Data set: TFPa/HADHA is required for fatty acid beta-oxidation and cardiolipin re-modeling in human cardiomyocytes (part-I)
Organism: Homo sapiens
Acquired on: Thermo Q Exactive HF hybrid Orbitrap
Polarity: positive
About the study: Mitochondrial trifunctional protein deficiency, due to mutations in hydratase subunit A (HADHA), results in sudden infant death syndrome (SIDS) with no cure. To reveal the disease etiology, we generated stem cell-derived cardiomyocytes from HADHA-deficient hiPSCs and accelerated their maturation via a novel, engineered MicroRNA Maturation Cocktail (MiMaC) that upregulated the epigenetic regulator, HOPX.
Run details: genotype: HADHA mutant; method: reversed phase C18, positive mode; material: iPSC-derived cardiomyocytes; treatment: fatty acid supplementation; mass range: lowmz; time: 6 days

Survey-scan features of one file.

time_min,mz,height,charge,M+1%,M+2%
0.94,346.2373,1.9e5,-,-,-
0.94,344.2581,5.6e5,1,28,-
0.94,446.3260,4.4e5,1,27,-
0.94,555.2614,2.7e5,-,-,-
0.94,570.2722,1.7e5,1,48,-
0.94,598.3285,1.7e5,1,37,-
0.95,556.2823,1.5e6,1,33,8
0.95,422.3261,9.7e5,1,32,-
0.95,511.2240,8.9e5,1,34,6
0.95,533.2060,8.2e5,1,43,7
0.95,316.2266,6.4e5,1,22,-
0.95,796.4903,2.5e5,1,43,-
0.95,528.2508,2.2e5,-,-,-
0.95,196.1798,1.7e5,-,-,-
0.96,152.0472,3.9e5,-,-,-
0.96,385.3785,2.3e5,1,12,-
0.96,167.0126,1.9e5,-,-,-
0.97,200.2007,3.9e5,-,-,-
0.97,294.2063,3.4e5,-,-,-
0.97,263.2367,3.2e5,1,20,-
0.97,357.3219,1.8e5,-,-,-
0.97,342.3101,3.4e5,1,16,-
0.97,146.0633,1.6e5,-,-,-
0.99,412.3206,3.6e5,1,28,-
0.99,359.3265,3.1e5,1,24,-
1.01,422.3737,1.1e6,1,30,-
1.01,466.3524,1.9e5,1,34,-
1.02,544.3395,3.3e5,1,30,-
1.04,318.2401,9.5e5,1,23,-
1.04,520.3395,2.8e5,1,30,-
1.04,340.2955,2.3e5,1,16,-
1.04,196.1801,1.7e5,-,-,-
1.05,341.3161,1.9e6,1,18,-
1.05,383.3629,3.2e5,1,22,-
1.05,502.2925,2.3e5,1,29,-
1.05,242.2841,1.6e5,-,-,-
1.06,318.3000,3.4e5,1,20,-
1.08,358.2009,7.0e5,1,25,-
1.08,313.1431,5.4e5,1,19,-
1.08,335.1250,1.9e5,-,-,-
1.11,371.2488,3.6e5,-,-,-
1.12,296.2582,2.1e6,1,19,-
1.12,184.0994,6.4e5,1,12,-
1.12,307.2166,3.9e5,1,27,-
1.12,185.1073,2.4e5,-,-,-
1.12,131.1626,4.7e5,-,-,-
1.13,466.2925,8.5e5,1,27,-
1.13,488.2746,2.0e5,-,-,-
1.14,284.2945,5.6e5,1,19,-
1.14,188.0547,2.8e5,-,-,-
1.16,466.3524,2.5e5,1,30,-
1.16,276.2320,2.2e5,1,11,-
1.16,298.3467,1.9e5,-,-,-
1.16,129.1021,4.0e5,-,-,-
1.16,398.3050,2.6e5,1,23,-
1.17,399.2503,1.9e5,-,-,-
1.18,322.2714,1.8e6,1,20,-
1.18,282.2789,1.0e6,1,18,-
1.18,373.3057,3.5e5,1,22,-
1.18,386.3261,1.6e5,-,-,-
1.19,298.2739,1.4e6,1,17,-
1.19,343.3318,7.4e5,1,17,-
1.19,320.2557,3.9e5,1,23,-
1.20,530.2875,5.3e5,1,26,-
1.20,345.3473,1.6e5,-,-,-
1.20,247.2267,4.1e5,-,-,-
1.20,264.2530,2.1e5,-,-,-
1.20,292.2843,2.1e5,-,-,-
1.20,340.1842,1.8e5,-,-,-
1.21,341.3161,3.3e5,-,-,-
1.23,488.2744,1.9e6,1,25,-
1.23,510.2566,9.6e5,1,27,-
1.23,568.2153,2.7e5,1,30,33
1.23,538.2716,2.0e5,-,-,-
1.24,496.3395,8.0e5,1,30,-
1.24,371.2401,1.8e5,-,-,-
1.26,298.2739,2.0e6,1,19,3
1.26,373.3056,1.8e5,-,-,-
1.26,172.1331,1.6e5,-,-,-
1.28,474.3576,4.1e5,1,35,-
1.30,141.0003,2.2e6,-,-,-
1.31,343.3317,2.1e6,1,21,3
1.31,280.2633,1.5e6,1,21,-
1.31,320.2558,1.1e6,1,19,-
1.31,342.3112,2.4e5,-,-,-
1.31,385.3786,2.1e5,-,-,-
1.31,327.1522,4.0e5,1,17,-
1.32,398.3262,1.2e6,1,23,-
1.33,478.3214,5.0e5,1,40,-
1.33,302.3051,4.3e5,1,24,-
1.33,468.3682,2.3e5,1,30,-
1.36,518.3214,7.1e5,1,24,-
1.37,522.3551,1.7e6,1,25,5
1.39,332.3308,1.3e6,1,23,-
1.40,450.3575,1.3e6,1,32,6
1.40,214.1085,1.7e5,-,-,-
1.41,288.9216,2.1e5,-,-,-
1.42,129.1022,4.4e5,-,-,-
1.44,135.0837,1.7e5,-,-,-
1.45,164.9204,2.0e5,-,-,-
1.46,432.2377,1.7e5,-,-,-
1.47,424.3418,1.4e6,1,28,5
1.47,164.9299,2.2e5,-,-,-
1.48,228.2321,2.0e6,1,13,-
1.48,352.2457,1.0e6,1,20,-
1.48,170.1174,8.5e5,1,12,-
1.48,172.1331,6.8e5,1,10,-
1.48,124.0869,3.7e5,-,-,-
1.48,153.0909,3.7e5,-,-,-
1.48,374.3010,3.4e5,-,-,-
1.48,135.0803,2.4e5,-,-,-
1.48,417.3680,2.1e5,-,-,-
1.50,522.3552,2.2e6,1,29,7
1.50,444.3681,1.5e6,1,29,6
1.53,360.2531,4.5e5,1,24,-
1.54,284.3310,2.0e6,1,20,-
1.54,532.3373,2.6e5,1,27,-
1.54,480.3084,2.5e5,1,22,-
1.54,304.2482,1.7e5,-,-,-
1.55,480.3447,3.5e5,1,30,-
1.55,450.3576,2.1e6,1,31,5
1.55,370.2950,1.9e5,-,-,-
1.56,256.2997,2.0e6,1,17,-
1.56,214.0799,7.6e5,-,-,-
1.58,330.2425,4.9e5,1,27,-
1.58,270.3153,3.3e5,-,-,-
1.59,172.1331,7.7e5,1,12,-
1.59,352.2458,6.7e5,1,20,-
1.59,438.2977,5.8e5,1,19,-
1.59,188.1280,4.0e5,-,-,-
1.59,482.3603,3.6e5,1,32,-
1.59,374.3010,2.9e5,-,-,-
1.59,170.1174,2.6e5,-,-,-
1.59,417.3684,2.0e5,1,13,-
1.60,304.2998,2.6e5,-,-,-
1.60,388.1876,1.7e5,-,-,-
1.61,258.0974,2.1e5,-,-,-
1.62,125.1073,1.6e5,-,-,-
1.64,476.3732,3.8e5,1,24,-
1.65,254.2478,2.0e5,-,-,-
1.66,323.3054,2.3e5,-,-,-
1.66,450.3574,6.4e5,1,34,-
1.66,278.2477,4.0e5,-,-,-
1.66,326.3779,3.2e5,-,-,-
1.68,127.5862,6.4e5,-,-,-
1.68,590.2956,5.7e5,1,42,39
1.68,127.5892,4.1e5,-,-,-
1.68,470.3839,1.9e5,1,40,-
1.68,594.3070,1.7e5,-,-,-
1.69,600.3245,3.1e5,1,27,-
1.69,127.8370,1.6e5,-,-,-
1.70,198.1766,2.5e5,-,-,-
1.70,135.0837,1.8e5,-,-,-
1.70,648.2546,1.8e5,1,41,63
1.70,346.2394,2.7e5,-,-,-
1.70,331.2166,2.2e5,-,-,-
1.72,395.3994,1.8e6,1,27,5
1.73,129.1022,4.4e5,1,6,-
1.73,378.3239,1.7e5,2,50,-
1.74,464.3134,3.7e5,1,29,-
1.75,131.1623,6.4e5,-,-,-
1.75,508.3760,1.8e5,1,33,-
1.75,135.0836,1.7e5,-,-,-
1.79,414.3576,1.7e5,-,-,-
1.79,237.1636,1.6e5,-,-,-
1.83,156.1131,7.8e5,-,-,-
1.83,196.1793,1.7e5,-,-,-
1.84,452.3731,6.7e5,1,29,-
1.86,324.3008,5.7e5,1,31,-
1.87,245.2263,1.5e6,1,19,-
1.87,297.2899,1.0e6,1,18,-
1.87,318.2192,6.0e5,1,26,-
1.87,184.1696,3.7e5,-,-,-
1.87,210.1851,3.6e5,-,-,-
1.87,364.2159,3.5e5,1,16,-
1.87,170.1539,3.2e5,-,-,-
1.87,156.1382,3.0e5,-,-,-
1.87,196.1590,1.8e5,-,-,-
1.87,422.1743,1.8e5,-,-,-
1.87,238.2165,1.7e5,-,-,-
1.88,124.0870,4.2e5,-,-,-
1.88,224.2007,4.1e5,-,-,-
1.88,367.3680,3.5e5,-,-,-
1.88,581.5011,2.7e5,1,44,-
1.88,142.1226,2.2e5,-,-,-
1.88,182.1540,2.0e5,-,-,-
1.88,381.3837,2.0e5,-,-,-
1.88,432.2031,1.6e5,-,-,-
1.89,421.4148,3.7e5,1,32,-
1.89,340.2953,2.8e5,-,-,-
1.90,524.3710,3.9e5,1,34,-
1.90,135.0837,1.9e5,-,-,-
1.93,401.2660,1.2e6,1,26,2
1.93,427.3609,1.8e5,-,-,-
1.93,529.3568,1.7e5,1,30,-
1.94,508.1883,1.8e5,1,40,-
1.94,463.1301,1.7e5,1,47,-
1.95,200.0736,3.2e5,-,-,-
1.95,480.1569,1.8e5,1,35,-
1.98,303.2486,6.2e5,-,-,-
1.99,559.5198,1.8e5,1,41,-
2.00,377.2659,1.7e5,-,-,-
2.00,196.1800,1.7e5,-,-,-
2.01,426.3574,8.5e5,1,25,-
2.01,214.0739,3.3e5,-,-,-
2.01,142.0038,1.7e5,-,-,-
2.02,401.2659,3.2e5,1,22,-
2.04,139.1229,2.0e5,-,-,-
2.05,360.3621,2.2e5,1,31,-
2.06,156.1131,8.0e5,-,-,-
2.06,300.2895,2.0e5,-,-,-
2.06,135.0837,1.8e5,-,-,-
2.08,214.1016,6.9e5,-,-,-
2.08,214.0990,5.6e5,-,-,-
2.08,546.3529,5.5e5,1,37,-
2.08,214.1052,2.8e5,-,-,-
2.09,282.2789,2.0e5,-,-,-
2.09,214.1085,1.8e5,-,-,-
2.10,129.1022,5.2e5,-,-,-
2.12,478.3890,3.7e5,1,31,-
2.13,482.3240,6.1e5,1,24,-
2.13,135.0837,1.9e5,-,-,-
2.14,504.3059,1.9e5,-,-,-
2.17,194.1174,4.3e5,-,-,-
2.17,317.1147,1.6e5,-,-,-
2.19,131.1627,5.9e5,-,-,-
2.19,314.3416,1.9e5,-,-,-
2.19,570.4574,1.8e5,-,-,-
2.21,198.1766,2.3e5,-,-,-
2.22,526.4313,2.9e5,1,27,-
2.23,482.4050,6.0e5,1,22,-
2.23,196.1605,1.8e5,-,-,-
2.23,196.1590,1.8e5,-,-,-
2.24,438.3787,8.6e5,1,26,-
2.25,394.3525,8.3e5,1,23,-
2.26,410.2622,1.1e6,1,27,-
2.26,387.2792,7.1e5,1,37,-
2.26,297.2899,5.1e5,1,24,-
2.26,377.3256,2.0e5,-,-,-
2.26,142.9481,1.8e5,-,-,-
2.26,142.0038,1.8e5,-,-,-
2.26,278.2454,2.2e6,1,16,-
2.26,301.3212,6.5e5,1,19,-
2.26,350.3264,6.2e5,1,22,-
2.26,533.5017,3.3e5,1,42,-
2.26,333.2994,2.0e5,-,-,-
2.26,289.2738,1.7e5,-,-,-
2.26,306.3004,1.6e5,-,-,-
2.27,316.2958,2.2e5,-,-,-
2.27,135.0837,2.1e5,-,-,-
2.27,214.0704,1.6e5,-,-,-
2.29,317.1146,2.0e5,-,-,-
2.31,187.0574,3.0e5,-,-,-
2.32,424.2632,1.1e6,1,34,5
2.32,454.3889,9.3e5,1,24,-
2.32,216.9226,3.3e5,-,-,-
2.33,452.2947,4.5e5,1,36,-
2.36,286.2290,7.5e5,1,19,-
2.37,269.2262,8.2e5,1,18,-
2.37,135.0837,2.0e5,-,-,-
2.39,325.2202,9.5e5,1,13,-
2.40,353.2661,2.7e5,1,34,-
2.40,135.0837,2.0e5,-,-,-
2.40,142.0038,1.6e5,-,-,-
2.41,366.2637,6.6e5,-,-,-
2.41,302.1443,6.6e5,-,-,-
2.42,342.3114,2.7e5,-,-,-
2.42,195.1226,1.7e5,-,-,-
2.43,369.3837,1.8e5,-,-,-
2.44,129.1022,5.9e5,-,-,-
2.44,434.2188,3.6e5,-,-,-
2.44,488.3108,2.2e5,-,-,-
2.44,424.1896,1.8e5,-,-,-
2.44,466.3291,7.4e5,1,37,-
2.44,366.2316,5.5e5,-,-,-
2.44,184.1696,3.0e5,-,-,-
2.44,156.1382,2.3e5,-,-,-
2.44,647.5021,2.0e5,-,-,-
2.45,140.8849,1.7e6,-,-,-
2.45,140.8884,1.1e6,-,-,-
2.45,141.1357,6.4e5,-,-,-
2.45,495.3607,5.4e5,-,-,-
2.45,288.2869,5.3e5,-,-,-
2.45,226.2164,4.9e5,-,-,-
2.45,212.2009,4.6e5,-,-,-
2.45,141.1392,4.4e5,-,-,-
2.45,320.2347,3.9e5,-,-,-
2.46,247.2419,1.5e6,1,21,-
2.46,408.2929,7.1e5,-,-,-
2.46,283.2635,6.7e5,-,-,-
2.46,326.3164,5.8e5,1,25,-
2.46,728.6178,3.2e5,1,53,-
2.46,288.1037,3.2e5,-,-,-
2.46,918.7446,2.9e5,-,-,-
2.46,276.6290,2.9e5,-,-,-
2.46,299.3055,1.6e6,1,20,-
2.46,240.2318,2.8e5,-,-,-
2.47,502.2059,2.3e5,-,-,-
2.49,403.2818,3.9e5,-,-,-
2.49,342.3114,2.9e5,-,-,-
2.49,135.0837,2.0e5,-,-,-
2.51,270.2791,2.1e5,-,-,-
2.51,144.9821,2.0e5,-,-,-
2.53,353.2660,4.4e5,-,-,-
2.53,538.3864,1.7e5,-,-,-
2.53,196.1801,1.7e5,-,-,-
2.53,423.4306,1.0e6,1,29,-
2.53,214.0739,2.9e5,-,-,-
2.55,142.9481,1.7e5,-,-,-
2.55,135.0837,2.2e5,-,-,-
2.55,196.1590,1.7e5,-,-,-
2.55,214.0703,1.7e5,-,-,-
2.57,198.1766,2.6e5,-,-,-
2.58,129.1022,4.7e5,-,-,-
2.59,403.2817,2.2e5,-,-,-
2.59,379.2817,8.0e5,-,-,-
2.59,434.1714,1.6e5,-,-,-
2.61,288.9217,2.0e5,-,-,-
2.66,419.2766,4.3e5,1,23,-
2.66,414.3211,1.8e5,1,20,-
2.66,152.0472,3.1e5,-,-,-
2.70,347.2480,3.5e5,1,26,-
2.70,174.1276,3.3e5,-,-,-
2.71,296.2946,6.9e5,1,21,-
2.72,379.2817,1.2e6,-,-,-
2.72,308.2947,3.5e5,1,21,-
2.72,270.2790,3.2e5,1,23,-
2.73,520.3683,5.7e5,1,41,-
2.73,220.9343,2.4e5,-,-,-
2.78,228.1958,1.7e6,1,14,-
2.78,270.2427,3.4e5,-,-,-
2.78,430.3638,2.6e5,1,28,-
2.79,431.3841,1.8e6,1,24,4
2.79,408.3083,8.7e5,1,22,-
2.79,226.1801,4.8e5,1,15,-
2.79,473.4312,3.0e5,1,33,-
2.79,250.1777,2.6e5,-,-,-
2.79,135.0837,2.6e5,-,-,-
2.79,413.3235,1.9e5,-,-,-
2.79,244.1908,1.7e5,-,-,-
2.82,554.1759,1.1e6,1,53,32
2.82,371.1011,3.6e5,1,35,22
2.82,582.2074,2.0e5,1,52,41
2.85,367.2816,2.4e6,1,22,-
2.87,387.2793,2.8e5,1,29,-
2.87,164.9205,2.1e5,1,12,-
2.88,225.2092,1.9e5,-,-,-
2.89,164.9299,2.4e5,-,-,-
2.89,296.2946,2.2e5,1,15,-
2.90,430.3890,2.1e5,-,-,-
2.90,317.1147,2.7e5,-,-,-
2.91,518.3686,1.1e6,1,30,7
2.91,211.1935,3.1e5,-,-,-
2.92,546.4001,6.3e5,1,29,-
2.92,523.3239,4.9e5,1,27,-
2.92,588.4470,1.8e5,1,37,-
2.94,431.3840,2.1e6,1,23,-
2.94,250.1777,3.3e5,-,-,-
2.94,274.2741,1.7e5,-,-,-
2.94,228.1957,2.1e6,1,13,-
2.94,408.3082,1.3e6,1,22,-
2.94,244.1907,7.3e5,-,-,-
2.94,226.1801,4.0e5,-,-,-
2.94,310.3104,3.9e5,1,31,-
2.94,473.4311,3.8e5,-,-,-
2.94,270.2426,3.5e5,-,-,-
2.94,430.3638,3.2e5,1,21,-
2.94,328.3209,1.9e5,-,-,-
2.94,381.2827,1.7e5,-,-,-
2.95,371.2401,3.4e5,1,22,-
2.95,487.2111,1.8e5,-,-,-
2.96,711.5745,1.6e6,1,38,9
2.96,327.2892,8.4e5,1,18,-
2.96,383.2556,4.9e5,1,19,-
2.96,435.2692,4.6e5,1,24,-
2.96,497.2391,2.6e5,1,37,-
2.96,773.5441,1.9e5,-,-,-
2.96,763.5155,1.6e5,-,-,-
2.97,140.0681,2.4e5,-,-,-
2.97,425.2403,1.8e5,-,-,-
2.97,543.1549,1.7e5,-,-,-
2.97,429.2523,3.5e5,-,-,-
2.98,152.0472,3.3e5,-,-,-
2.98,390.3575,2.1e5,-,-,-
2.98,214.0702,2.0e5,-,-,-
2.99,141.0003,2.3e6,-,-,-
2.99,325.2202,1.1e6,-,-,-
2.99,214.1017,7.4e5,-,-,-
2.99,259.1472,3.1e5,1,10,-
3.00,131.1627,1.0e6,-,-,-
3.00,456.4046,2.7e5,1,34,-
3.00,130.1621,2.3e5,-,-,-
3.00,196.1802,1.9e5,-,-,-
3.00,226.9512,2.8e5,-,-,-
3.01,211.1935,2.4e5,-,-,-
3.02,317.1148,2.9e5,-,-,-
3.02,464.3160,2.5e5,1,38,-
3.03,323.1965,1.8e5,-,-,-
3.04,339.2869,5.7e5,1,27,-
3.04,395.2767,4.8e5,1,30,-
